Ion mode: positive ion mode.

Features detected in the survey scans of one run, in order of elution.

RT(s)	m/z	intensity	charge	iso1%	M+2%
26	111.030	5.1e0	-	-	-
27	185.930	2.0e0	-	-	-
27	117.962	6.1e0	-	-	-
27	115.964	4.1e0	-	-	-
27	179.072	3.0e0	-	-	-
28	128.953	3.0e1	-	-	-
28	157.032	4.1e0	-	-	-
29	107.954	8.1e0	-	-	-
29	163.937	4.1e0	-	-	-
29	155.981	4.1e0	-	-	-
30	102.017	3.0e0	-	-	-
31	130.971	3.4e1	-	-	-
31	135.954	9.1e0	-	-	-
31	182.952	6.1e0	-	-	-
32	129.964	4.1e0	-	-	-
33	145.959	1.1e1	-	-	-
33	118.951	5.1e0	-	-	-
34	111.976	3.0e0	-	-	-
34	114.971	1.2e1	-	-	-
35	241.895	6.1e0	-	-	-
36	143.959	1.4e1	-	-	-
36	128.034	3.0e0	-	-	-
37	139.027	5.1e0	-	-	-
37	115.967	4.8e0	-	-	-
37	145.930	2.2e1	-	-	-
37	149.956	5.1e0	-	-	-
37	137.965	4.1e0	-	-	-
38	186.959	1.9e1	-	-	-
38	118.946	1.1e1	-	-	-
38	116.952	3.0e0	-	-	-
40	142.966	1.4e1	-	-	-
41	146.166	3.3e1	-	-	-
42	105.006	2.3e1	-	-	-
42	525.914	3.1e1	-	-	-
42	272.956	2.5e1	-	-	-
42	130.020	2.3e1	-	-	-
42	232.929	2.1e1	-	-	-
42	678.785	5.1e0	-	-	-
43	557.869	3.4e1	-	-	-
43	386.920	3.4e1	-	-	-
43	412.931	3.4e1	-	-	-
43	263.941	3.0e1	-	-	-
43	785.832	2.5e1	-	-	-
43	115.992	2.3e1	-	-	-
43	754.859	1.5e1	-	-	-
43	411.934	2.6e1	-	-	-
43	123.044	2.6e1	-	-	-
43	512.817	2.2e1	-	-	-
43	153.034	1.9e1	-	-	-
44	151.953	1.9e1	-	-	-
44	105.967	1.4e1	-	-	-
44	101.027	1.1e1	-	-	-
44	149.956	3.0e1	-	-	-
47	1192.467	3.6e1	-	-	-
47	1420.386	3.5e1	-	-	-
48	1468.303	3.6e1	-	-	-
48	1149.479	2.9e1	-	-	-
50	408.811	1.6e1	-	-	-
53	145.056	1.4e1	-	-	-
56	134.052	3.7e1	-	-	-
56	219.106	1.8e1	-	-	-
57	136.067	3.3e1	-	-	-
57	836.140	3.1e1	-	-	-
57	515.146	2.7e1	-	-	-
57	112.052	2.7e1	-	-	-
57	370.084	2.1e1	-	-	-
58	264.023	3.2e1	-	-	-
58	777.143	2.4e1	-	-	-
58	776.123	2.7e1	-	-	-
59	495.020	3.2e1	-	-	-
60	666.016	8.1e0	-	-	-
60	630.954	7.1e0	-	-	-
63	230.991	1.9e1	-	-	-
63	130.054	2.7e1	-	-	-
63	210.937	1.2e1	-	-	-
64	104.068	6.1e0	-	-	-
64	114.981	5.6e0	-	-	-
65	205.958	2.5e1	-	-	-
65	138.057	1.5e1	-	-	-
65	359.919	7.4e0	-	-	-
65	281.067	6.1e0	-	-	-
65	265.018	2.0e1	-	-	-
65	324.978	1.2e1	-	-	-
66	277.038	3.9e1	-	-	-
66	321.972	3.6e1	-	-	-
66	115.043	2.1e1	-	-	-
66	102.056	7.1e0	-	-	-
66	136.065	5.1e0	-	-	-
66	293.004	1.0e1	-	-	-
66	145.051	5.1e0	-	-	-
67	129.022	1.2e1	-	-	-
67	126.978	5.1e0	-	-	-
67	241.920	4.1e0	-	-	-
67	322.972	3.7e1	-	-	-
67	348.070	2.3e1	-	-	-
68	382.078	2.6e1	-	-	-
68	334.978	2.4e1	-	-	-
68	157.012	2.2e1	-	-	-
68	234.964	3.0e0	-	-	-
69	159.950	1.2e1	-	-	-
69	105.114	4.1e0	-	-	-
70	136.058	5.1e0	-	-	-
70	128.956	1.7e1	-	-	-
71	113.964	1.9e1	-	-	-
71	169.996	5.8e0	-	-	-
72	383.089	1.0e1	-	-	-
73	141.959	3.7e1	-	-	-
73	127.038	1.4e1	-	-	-
74	382.093	9.1e0	-	-	-
74	187.076	2.0e0	-	-	-
74	431.943	2.0e0	-	-	-
75	247.047	1.4e1	-	-	-
75	114.975	1.2e1	-	-	-
75	133.054	7.1e0	-	-	-
75	516.977	3.4e0	-	-	-
76	101.028	1.1e1	-	-	-
76	139.026	7.1e0	-	-	-
76	317.933	4.1e0	-	-	-
76	113.964	2.1e1	-	-	-
76	145.055	5.1e0	-	-	-
76	230.005	3.0e0	-	-	-
77	115.045	3.0e1	-	-	-
77	397.050	4.1e0	-	-	-
78	145.968	2.0e1	-	-	-
78	101.026	2.0e1	-	-	-
78	428.038	2.0e0	-	-	-
78	157.015	1.6e1	-	-	-
78	110.006	3.0e0	-	-	-
78	375.023	3.0e0	-	-	-
79	308.094	3.4e1	-	-	-
79	111.030	5.1e0	-	-	-
79	104.108	2.3e1	-	-	-
80	130.969	1.9e1	-	-	-
80	189.043	1.6e1	-	-	-
80	152.054	1.1e1	-	-	-
80	115.040	1.1e1	-	-	-
80	102.095	4.1e0	-	-	-
80	143.965	1.4e1	-	-	-
80	101.964	3.0e0	-	-	-
81	404.976	5.1e0	-	-	-
81	322.087	2.3e1	-	-	-
81	298.937	2.0e0	-	-	-
82	222.062	1.0e1	-	-	-
82	553.909	4.1e0	-	-	-
82	113.027	1.3e1	-	-	-
82	260.985	7.1e0	-	-	-
83	117.940	6.1e0	-	-	-
83	115.967	5.1e0	-	-	-
83	223.059	4.1e0	-	-	-
83	288.998	3.0e0	-	-	-
84	158.963	2.8e1	-	-	-
84	115.961	4.1e0	-	-	-
84	374.986	4.1e0	-	-	-
84	298.937	2.0e0	-	-	-
84	104.058	1.9e1	-	-	-
84	157.019	1.9e1	-	-	-
84	283.960	9.1e0	-	-	-
84	690.938	2.0e0	-	-	-
85	104.053	3.2e1	-	-	-
86	113.965	2.2e1	-	-	-
86	102.054	7.1e0	-	-	-
86	202.955	8.1e0	-	-	-
86	123.058	7.1e0	-	-	-
86	114.971	5.1e0	-	-	-
87	128.959	2.0e1	-	-	-
87	102.061	5.1e0	-	-	-
88	222.067	3.4e1	-	-	-
88	170.015	1.7e1	-	-	-
89	228.057	3.1e1	-	-	-
89	123.010	1.7e1	-	-	-
89	142.020	4.1e0	-	-	-
89	409.025	3.3e1	-	-	-
89	113.024	3.0e1	-	-	-
89	673.178	2.9e1	-	-	-
89	130.017	8.3e0	-	-	-
89	134.046	6.1e0	-	-	-
89	445.944	5.1e0	-	-	-
89	458.172	3.0e0	-	-	-
90	189.125	3.3e1	-	-	-
90	391.986	2.2e1	-	-	-
90	451.986	1.9e1	-	-	-
90	420.994	1.9e1	-	-	-
90	256.129	1.4e1	-	-	-
90	261.065	9.1e0	-	-	-
90	173.965	7.1e0	-	-	-
90	104.104	6.8e0	-	-	-
91	335.953	2.4e1	-	-	-
91	201.964	3.4e1	-	-	-
91	248.031	1.3e1	-	-	-
92	344.923	5.1e0	-	-	-
92	175.112	1.1e1	-	-	-
93	188.095	1.7e1	-	-	-
94	145.936	1.4e1	-	-	-
94	202.956	9.1e0	-	-	-
94	102.093	3.0e0	-	-	-
95	113.966	3.0e1	-	-	-
95	117.937	6.1e0	-	-	-
95	130.055	2.5e1	-	-	-
95	112.961	5.1e0	-	-	-
95	305.978	4.1e0	-	-	-
96	189.046	8.1e0	-	-	-
96	130.969	3.1e1	-	-	-
96	114.055	4.1e0	-	-	-
97	188.956	3.0e0	-	-	-
98	170.082	1.8e1	-	-	-
98	292.137	1.6e1	-	-	-
99	124.055	1.1e1	-	-	-
100	143.966	1.0e1	-	-	-
101	143.039	8.1e0	-	-	-
101	107.954	5.1e0	-	-	-
101	133.067	2.0e0	-	-	-
101	104.111	7.1e0	-	-	-
101	160.108	6.1e0	-	-	-
101	149.958	2.0e0	-	-	-
102	128.955	2.8e1	-	-	-
102	124.049	1.6e1	-	-	-
102	112.968	6.1e0	-	-	-
102	643.177	1.9e1	-	-	-
102	118.947	5.6e0	-	-	-
103	166.061	2.5e1	-	-	-
104	130.052	1.7e1	-	-	-
105	148.058	7.1e0	-	-	-
106	114.971	1.2e1	-	-	-
106	313.583	6.0e0	-	-	-
106	135.954	4.1e0	-	-	-
106	113.028	2.0e0	-	-	-
107	197.908	4.1e0	-	-	-
107	106.046	3.0e0	-	-	-
107	158.005	1.3e1	-	-	-
108	128.958	2.8e1	-	-	-
108	129.023	7.1e0	-	-	-
109	514.128	3.3e1	-	-	-
109	385.093	1.8e1	-	-	-
109	130.050	2.9e1	-	-	-
109	169.020	9.1e0	-	-	-
110	140.957	5.1e0	-	-	-
110	128.953	2.4e1	-	-	-
110	111.981	5.1e0	-	-	-
111	145.930	1.0e1	-	-	-
111	130.969	3.2e1	-	-	-
111	179.062	5.1e0	-	-	-
112	355.081	3.8e1	-	-	-
112	534.099	7.1e0	-	-	-
113	130.054	3.2e1	-	-	-
113	275.569	2.0e1	-	-	-
113	667.068	1.1e1	-	-	-
113	269.163	3.8e1	-	-	-
113	213.982	2.0e1	-	-	-
113	356.077	1.1e1	-	-	-
114	217.955	2.4e1	-	-	-
114	102.031	5.1e0	-	-	-
114	115.960	4.1e0	-	-	-
114	139.007	3.0e0	-	-	-
114	241.155	3.0e1	-	-	-
114	298.573	1.9e1	-	-	-
115	145.934	1.0e1	-	-	-
115	117.940	7.8e0	-	-	-
116	170.049	3.0e1	-	-	-
116	189.126	2.2e1	-	-	-
116	114.969	1.2e1	-	-	-
116	102.093	8.1e0	-	-	-
116	143.960	7.7e0	-	-	-
116	169.014	2.1e1	-	-	-
117	118.091	3.0e0	-	-	-
118	154.970	5.1e0	-	-	-
120	219.139	2.2e1	-	-	-
120	186.957	1.8e1	-	-	-
120	247.127	1.6e1	-	-	-
120	158.003	1.3e1	-	-	-
120	229.159	2.1e1	-	-	-
120	171.998	3.0e0	-	-	-
121	143.965	1.0e1	-	-	-
121	100.510	6.0e0	-	-	-
121	102.094	4.1e0	-	-	-
121	111.025	8.1e0	-	-	-
122	258.152	1.5e1	-	-	-
122	117.936	5.0e0	-	-	-
123	613.168	8.1e0	-	-	-
124	288.202	1.0e1	-	-	-
125	130.966	2.8e1	-	-	-
125	202.954	5.1e0	-	-	-
126	143.960	1.2e1	-	-	-
126	182.980	1.2e1	-	-	-
126	129.947	2.0e0	-	-	-
127	184.059	8.1e0	-	-	-
127	142.962	5.2e0	-	-	-
128	113.968	3.8e1	-	-	-
129	140.988	5.1e0	-	-	-
129	128.955	3.3e1	-	-	-
129	112.017	6.1e0	-	-	-
130	102.012	5.1e0	-	-	-
130	130.013	4.1e0	-	-	-
130	158.003	1.2e1	-	-	-
130	478.117	9.1e0	-	-	-
130	159.961	6.1e0	-	-	-
130	166.092	3.0e0	-	-	-
131	175.093	8.1e0	-	-	-
131	115.962	6.1e0	-	-	-
131	297.093	5.1e0	-	-	-
132	143.038	7.1e0	-	-	-
132	126.958	4.1e0	-	-	-
132	100.011	3.0e0	-	-	-
133	115.967	6.1e0	-	-	-
133	150.054	8.1e0	-	-	-
133	126.958	4.1e0	-	-	-
133	484.118	4.1e0	-	-	-
134	110.021	7.1e0	-	-	-
134	195.921	6.1e0	-	-	-
134	102.128	4.1e0	-	-	-
134	129.044	3.0e0	-	-	-
134	156.970	8.1e0	-	-	-
134	147.041	4.1e0	-	-	-
134	334.169	3.0e0	-	-	-
134	111.970	2.0e0	-	-	-
135	348.063	7.3e0	-	-	-
135	236.958	3.0e0	-	-	-
135	112.961	9.9e0	-	-	-
135	361.202	6.1e0	-	-	-
136	296.130	2.2e1	-	-	-
136	178.058	2.0e0	-	-	-
136	160.079	2.2e1	-	-	-
136	358.198	1.1e1	-	-	-
136	143.044	4.1e0	-	-	-
137	221.097	6.1e0	-	-	-
137	297.981	3.0e0	-	-	-
137	364.045	3.0e0	-	-	-
138	128.953	2.9e1	-	-	-
138	186.958	2.6e1	-	-	-
138	100.510	6.1e0	-	-	-
138	154.968	5.1e0	-	-	-
139	104.107	3.0e0	-	-	-
140	112.018	7.1e0	-	-	-
140	388.226	1.6e1	-	-	-
140	286.153	1.0e1	-	-	-
140	111.984	8.1e0	-	-	-
140	120.080	5.1e0	-	-	-
140	149.038	3.0e0	-	-	-
141	409.171	2.0e0	-	-	-
141	460.267	2.0e0	-	-	-
141	111.019	1.3e1	-	-	-
141	322.093	4.1e0	-	-	-
142	243.049	7.1e0	-	-	-
142	115.973	5.1e0	-	-	-
142	297.099	8.7e0	-	-	-
143	271.083	1.5e1	-	-	-
143	225.017	2.0e0	-	-	-
143	186.960	2.2e1	-	-	-
144	117.938	7.1e0	-	-	-
144	102.090	6.1e0	-	-	-
144	307.081	5.1e0	-	-	-
145	143.962	1.0e1	-	-	-
145	334.033	3.0e0	-	-	-
146	111.024	1.8e1	-	-	-
146	154.996	8.1e0	-	-	-
146	128.956	3.2e1	-	-	-
146	157.046	4.1e0	-	-	-
147	184.982	4.1e0	-	-	-
147	115.959	4.1e0	-	-	-
147	389.231	3.0e0	-	-	-
148	100.513	4.1e0	-	-	-
149	143.034	4.3e0	-	-	-
149	484.140	2.0e0	-	-	-
150	169.982	7.8e0	-	-	-
150	100.013	2.0e0	-	-	-
151	171.111	7.1e0	-	-	-
151	112.017	5.1e0	-	-	-
151	453.178	3.0e0	-	-	-
151	154.970	2.8e0	-	-	-
151	156.958	2.0e0	-	-	-
151	145.933	1.0e1	-	-	-
151	100.509	7.0e0	-	-	-
152	128.955	3.4e1	-	-	-
152	133.066	3.0e0	-	-	-
153	103.058	2.5e1	-	-	-
153	107.051	1.3e1	-	-	-
154	434.168	2.9e1	-	-	-
154	188.053	7.1e0	-	-	-
155	114.975	9.1e0	-	-	-
155	149.951	6.1e0	-	-	-
156	186.956	2.7e1	-	-	-
156	307.085	4.9e0	-	-	-
157	504.238	6.1e0	-	-	-
158	102.097	7.1e0	-	-	-
158	143.122	3.0e0	-	-	-
159	203.142	3.7e1	-	-	-
159	318.191	1.7e1	-	-	-
159	382.175	1.3e1	-	-	-
159	195.917	3.0e0	-	-	-
160	100.513	6.2e0	-	-	-
160	193.930	6.1e0	-	-	-
161	145.932	9.1e0	-	-	-
161	362.186	5.1e0	-	-	-
162	117.971	3.0e0	-	-	-
163	180.070	3.0e0	-	-	-
164	143.119	4.1e0	-	-	-
164	210.939	2.0e0	-	-	-
164	186.964	1.9e1	-	-	-
165	111.021	1.8e1	-	-	-
166	115.967	1.2e1	-	-	-
166	139.029	5.0e0	-	-	-
